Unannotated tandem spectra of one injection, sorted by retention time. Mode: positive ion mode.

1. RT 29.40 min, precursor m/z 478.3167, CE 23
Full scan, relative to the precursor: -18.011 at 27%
(202.0779) 100, (203.0833) 31, (119.9818) 24, (356.1248) 24, (103.0671) 23, (378.6700) 23, (172.9915) 21, (157.0916) 20

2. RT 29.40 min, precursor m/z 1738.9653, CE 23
(202.0776) 100, (272.7337) 38, (1097.1550) 35, (635.3147) 30, (312.1978) 28, (621.8529) 28, (198.4095) 28, (891.0297) 27, (564.0153) 27, (153.6484) 27

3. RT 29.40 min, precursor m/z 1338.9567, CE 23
(202.0776) 100, (450.8342) 22, (556.7032) 21, (282.9564) 19, (245.1634) 19

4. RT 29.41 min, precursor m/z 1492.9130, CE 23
(202.0777) 100, (220.2283) 36, (228.9317) 32, (255.1311) 29, (1352.4473) 29

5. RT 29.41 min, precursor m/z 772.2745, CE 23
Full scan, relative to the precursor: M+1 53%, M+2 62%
(202.0780) 100, (88.9784) 33, (348.7156) 27, (675.2758) 27, (308.0981) 27, (221.0846) 26, (295.1047) 26, (303.8452) 24, (261.9092) 23, (180.2260) 23

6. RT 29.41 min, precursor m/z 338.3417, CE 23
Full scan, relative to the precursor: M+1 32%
(202.0777) 100, (338.3423) 59, (65.9220) 18, (115.1105) 17, (52.0816) 17, (231.8296) 17, (88.8831) 16

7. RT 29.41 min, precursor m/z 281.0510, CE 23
(202.0779) 100, (281.0510) 59, (57.9783) 18, (176.1018) 17

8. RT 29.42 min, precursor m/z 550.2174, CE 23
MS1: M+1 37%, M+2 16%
(202.0777) 100, (471.3547) 15, (328.0657) 14, (101.1079) 14, (120.0034) 14, (389.8429) 13, (87.0187) 13, (258.9538) 12, (267.0914) 12

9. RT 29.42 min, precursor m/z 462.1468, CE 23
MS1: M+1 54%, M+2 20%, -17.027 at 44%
(202.0777) 100, (82.8813) 23, (208.2401) 23, (130.9911) 21, (91.9262) 20

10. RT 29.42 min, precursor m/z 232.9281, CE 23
(202.0778) 100, (168.8788) 25

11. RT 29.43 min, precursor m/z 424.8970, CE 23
(202.0777) 100, (278.8481) 26, (344.2402) 23, (203.0826) 23, (78.8880) 23, (78.9521) 21, (418.8339) 21, (97.9610) 21, (406.4191) 20, (96.0720) 20

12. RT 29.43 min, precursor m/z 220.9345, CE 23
(90.9766) 100, (202.0774) 90, (212.9013) 20, (69.9748) 17, (56.9315) 16, (84.0191) 15, (50.0555) 15, (78.0963) 14, (57.9345) 14

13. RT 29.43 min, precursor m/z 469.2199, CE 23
(202.0777) 100, (469.2204) 57, (401.4243) 17, (348.9971) 16, (324.9411) 16, (263.1369) 14

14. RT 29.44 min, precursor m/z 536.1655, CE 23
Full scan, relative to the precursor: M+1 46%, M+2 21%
(202.0771) 100, (299.0616) 72, (415.0366) 51, (503.1080) 44, (281.0507) 32, (234.1354) 19, (510.5374) 18, (153.0993) 18, (308.8959) 17, (68.0199) 17

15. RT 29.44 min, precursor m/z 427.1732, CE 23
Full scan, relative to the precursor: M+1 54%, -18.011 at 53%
(202.0773) 100, (427.1707) 83, (57.9725) 22, (309.2651) 20, (57.0436) 18, (127.0261) 17, (365.1763) 17, (291.8175) 16, (210.0175) 16

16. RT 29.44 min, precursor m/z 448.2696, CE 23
(202.0777) 100, (151.0910) 21, (368.7724) 18, (201.1887) 16

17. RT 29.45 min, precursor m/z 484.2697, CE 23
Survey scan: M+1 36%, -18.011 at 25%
(202.0777) 100, (484.2742) 51, (288.7443) 25, (91.8993) 24, (77.1072) 23, (286.3531) 21, (197.9538) 20, (122.9753) 19

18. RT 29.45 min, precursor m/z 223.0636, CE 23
(223.0636) 100, (202.0775) 47, (203.0812) 13, (117.1555) 11

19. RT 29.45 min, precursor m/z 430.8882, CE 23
(202.0774) 100, (361.0263) 41, (84.0085) 20, (359.0304) 20, (153.9408) 19, (103.9352) 18, (323.3269) 18, (65.0349) 17, (101.9307) 17, (292.9105) 17

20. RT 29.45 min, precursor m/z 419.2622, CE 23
(202.0776) 100, (241.8713) 16, (230.7517) 16, (349.1944) 16, (230.1079) 16, (333.2315) 16, (97.9641) 16, (164.1432) 15

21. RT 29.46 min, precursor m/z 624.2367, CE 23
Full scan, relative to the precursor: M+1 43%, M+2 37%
(202.0776) 100, (239.0956) 35, (203.0812) 30, (295.1031) 30, (369.1230) 27, (290.3470) 23, (522.3848) 23, (269.2537) 21, (445.3075) 21, (119.0418) 21

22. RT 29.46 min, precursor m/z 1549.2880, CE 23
(202.0775) 100, (1305.6830) 24, (687.8115) 22, (398.2278) 21, (180.4765) 21, (304.4662) 20, (778.5339) 20, (683.9188) 19, (224.9710) 18

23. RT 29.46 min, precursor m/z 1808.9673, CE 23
(202.0776) 100, (640.7213) 26, (268.3784) 25, (397.3757) 24, (479.3370) 23, (171.0100) 23

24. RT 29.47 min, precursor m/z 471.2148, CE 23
(202.0785) 100, (471.2146) 57, (160.9819) 19, (60.8888) 18, (88.9783) 18, (180.8016) 17, (100.8818) 16, (459.8309) 16, (145.1022) 16

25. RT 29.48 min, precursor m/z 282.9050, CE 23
(202.0772) 100, (203.0820) 26, (156.7606) 22, (92.3254) 22, (58.2664) 21, (206.3387) 20, (53.8225) 20, (112.5355) 20, (57.4595) 20, (64.2981) 20

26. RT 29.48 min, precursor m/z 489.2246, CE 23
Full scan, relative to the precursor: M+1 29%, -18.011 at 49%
(489.2245) 100, (202.0779) 30, (152.9270) 6, (415.8835) 6

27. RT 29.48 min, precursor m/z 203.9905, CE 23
(203.9906) 100, (202.0780) 65, (144.0152) 12, (87.9817) 11, (108.0946) 11, (94.9952) 10

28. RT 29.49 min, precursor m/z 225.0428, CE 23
(202.0778) 100, (225.0426) 83, (203.0812) 24, (214.8355) 21, (211.8089) 19

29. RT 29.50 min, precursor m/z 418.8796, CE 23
(202.0773) 100, (350.8924) 25, (202.0669) 19, (205.8608) 19, (409.0564) 18, (89.9905) 17, (244.1153) 17, (373.8629) 17

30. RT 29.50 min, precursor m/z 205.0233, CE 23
(205.0231) 100, (202.0780) 42, (88.9783) 24, (82.1014) 10, (203.0839) 10, (142.1622) 10

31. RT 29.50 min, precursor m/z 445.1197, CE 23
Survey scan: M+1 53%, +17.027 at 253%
(202.0777) 100, (359.0288) 55, (258.8713) 17, (260.0509) 17, (198.0373) 16

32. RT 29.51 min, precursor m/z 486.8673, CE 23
(202.0779) 100, (400.4695) 21, (67.0720) 19, (303.8305) 18, (148.9637) 18, (99.8646) 18, (87.9759) 17, (188.0377) 17

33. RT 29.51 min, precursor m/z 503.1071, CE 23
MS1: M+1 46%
(202.0773) 100, (299.0613) 68, (415.0349) 41, (281.0512) 24, (438.5164) 22, (359.0276) 21, (112.8400) 19, (297.9943) 19, (344.1530) 18, (373.0919) 18

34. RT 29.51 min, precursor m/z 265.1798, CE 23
(202.0780) 100, (265.1797) 71, (74.9913) 17, (155.0165) 16, (191.0105) 16, (70.0443) 15, (219.9499) 15

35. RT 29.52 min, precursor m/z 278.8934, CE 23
(202.0778) 100, (212.5822) 17, (66.4158) 17, (156.6293) 16, (144.5668) 15, (95.6035) 15, (111.6728) 15, (158.4898) 14

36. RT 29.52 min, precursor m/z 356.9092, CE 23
(202.0777) 100, (203.0839) 22, (327.8350) 22, (135.0264) 21, (192.9239) 21, (248.0290) 19

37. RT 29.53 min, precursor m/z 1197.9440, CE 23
(202.0779) 100, (870.4730) 23, (622.2918) 22, (670.1331) 22, (684.2352) 20, (233.8875) 20

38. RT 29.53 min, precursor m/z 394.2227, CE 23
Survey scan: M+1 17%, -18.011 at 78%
(202.0781) 100, (141.9751) 23, (64.9141) 21, (203.0826) 21

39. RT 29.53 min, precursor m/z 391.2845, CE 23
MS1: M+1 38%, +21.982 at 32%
(202.0777) 100, (57.4831) 32, (52.6548) 31, (237.2957) 31, (120.6103) 30, (93.5951) 29, (61.2281) 29, (109.3456) 28, (358.5892) 27, (86.7098) 27

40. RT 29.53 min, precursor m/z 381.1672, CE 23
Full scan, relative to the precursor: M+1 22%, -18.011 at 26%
(381.1675) 100, (202.0774) 37, (66.6109) 8, (150.3607) 7, (83.5347) 7, (146.3654) 7, (62.7366) 7, (99.2776) 7, (98.1542) 6, (79.8720) 6

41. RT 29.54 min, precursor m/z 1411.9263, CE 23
(202.0777) 100, (541.5097) 26, (185.0427) 24, (438.1624) 24, (202.0467) 24, (1276.1146) 23, (1354.6862) 23, (1156.2657) 22, (406.8982) 22, (458.8624) 21

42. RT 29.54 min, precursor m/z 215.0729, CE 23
(202.0772) 100, (215.0725) 88, (186.9227) 65, (84.9597) 42, (204.9331) 31, (203.0854) 30, (84.8751) 22, (57.0491) 18

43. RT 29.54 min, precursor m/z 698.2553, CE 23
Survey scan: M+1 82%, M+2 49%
(202.0783) 100, (295.1034) 79, (239.0949) 49, (221.0845) 40, (369.1226) 36, (299.0626) 29, (402.8376) 26, (225.0423) 25, (351.8726) 22, (196.1920) 21

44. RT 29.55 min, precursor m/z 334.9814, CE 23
(202.0778) 100, (111.8106) 19, (51.8181) 18, (111.8866) 18, (152.8532) 18, (57.7058) 18, (130.1861) 17, (68.3172) 16, (249.5278) 16, (70.8083) 15

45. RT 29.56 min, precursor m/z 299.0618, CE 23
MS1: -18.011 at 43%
(202.0774) 100, (299.0617) 74, (113.1233) 29

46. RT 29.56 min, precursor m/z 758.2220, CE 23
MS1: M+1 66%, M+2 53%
(299.0616) 100, (429.0883) 66, (503.1068) 63, (355.0703) 42, (359.0279) 42, (415.0362) 39, (281.0509) 24, (225.0434) 15, (239.0952) 14, (202.0781) 14

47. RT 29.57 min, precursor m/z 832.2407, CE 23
(355.0698) 100, (299.0613) 36, (202.0780) 29, (415.0382) 18, (239.0954) 18, (429.0891) 16, (281.0510) 14, (359.0295) 14, (221.0842) 9, (503.1087) 8

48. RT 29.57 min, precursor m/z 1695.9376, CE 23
(202.0780) 100, (300.1790) 27, (1174.8409) 26, (162.6414) 24, (284.3824) 24, (413.7800) 24, (618.1113) 23, (477.0092) 22, (186.2332) 22, (255.2930) 22

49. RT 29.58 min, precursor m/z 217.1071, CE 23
(217.1068) 100, (202.0775) 63, (172.0834) 16, (155.0699) 15, (164.0980) 15, (112.8712) 13

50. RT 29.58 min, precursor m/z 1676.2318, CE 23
(202.0780) 100, (270.5075) 21, (873.5765) 21, (1205.6145) 21, (1254.8949) 20, (1303.3854) 20, (375.4470) 19, (633.3488) 18

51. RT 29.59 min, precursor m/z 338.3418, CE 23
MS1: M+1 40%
(202.0774) 100, (338.3420) 61, (203.0819) 18, (112.8699) 16

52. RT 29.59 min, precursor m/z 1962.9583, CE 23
(202.0779) 100, (1026.5042) 32, (310.7907) 31, (227.9496) 30, (940.0105) 28, (698.9531) 28, (181.1094) 28, (888.7765) 28, (349.0565) 28, (641.7393) 27

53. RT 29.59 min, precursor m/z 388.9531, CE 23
(202.0771) 100, (103.2707) 22, (64.2409) 21, (134.8053) 20, (247.4456) 20, (97.4563) 19, (279.6096) 18, (104.8243) 17, (66.3684) 17, (161.0456) 17

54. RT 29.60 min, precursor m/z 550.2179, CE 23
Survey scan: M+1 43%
(202.0776) 100, (203.0844) 30, (341.1403) 29, (391.3945) 26, (62.9230) 26, (194.8443) 25, (94.9641) 24

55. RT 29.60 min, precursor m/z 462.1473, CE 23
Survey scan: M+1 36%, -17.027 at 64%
(202.0779) 100, (88.9783) 23, (301.1450) 21, (203.0809) 21, (177.0999) 21, (61.0620) 21, (53.9289) 20, (61.0914) 18

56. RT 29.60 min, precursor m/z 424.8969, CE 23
(202.0779) 100, (356.8496) 28, (61.9822) 20, (108.1358) 19, (50.9557) 19, (181.0964) 18

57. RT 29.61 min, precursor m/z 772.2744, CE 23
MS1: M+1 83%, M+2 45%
(202.0774) 100, (239.0951) 32, (80.9480) 19, (121.9426) 19, (736.6650) 18, (659.1162) 17, (645.8387) 17, (620.1700) 17, (158.0212) 16, (124.9675) 16

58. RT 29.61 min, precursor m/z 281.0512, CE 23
(202.0781) 100, (281.0507) 33, (103.9288) 18, (193.1602) 17, (187.0972) 16, (60.9013) 16, (81.8932) 15, (103.9222) 15

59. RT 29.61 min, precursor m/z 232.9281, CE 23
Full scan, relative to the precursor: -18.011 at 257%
(202.0782) 100, (132.0739) 23, (59.0726) 23, (165.0548) 23, (173.7946) 21, (70.9523) 21

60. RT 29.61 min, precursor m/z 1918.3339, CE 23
(202.0779) 100, (1695.7233) 29, (156.1160) 28, (288.2355) 28, (417.1854) 27

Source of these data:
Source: Homo sapiens
MS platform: Thermo Orbitrap Exploris 240
Time: 24 hours post infection
Strain: HFF-hTERT fibroblasts
Material: cultured fibroblast cells
Treatment: HCMV infection (TB40/E-GFP)
Run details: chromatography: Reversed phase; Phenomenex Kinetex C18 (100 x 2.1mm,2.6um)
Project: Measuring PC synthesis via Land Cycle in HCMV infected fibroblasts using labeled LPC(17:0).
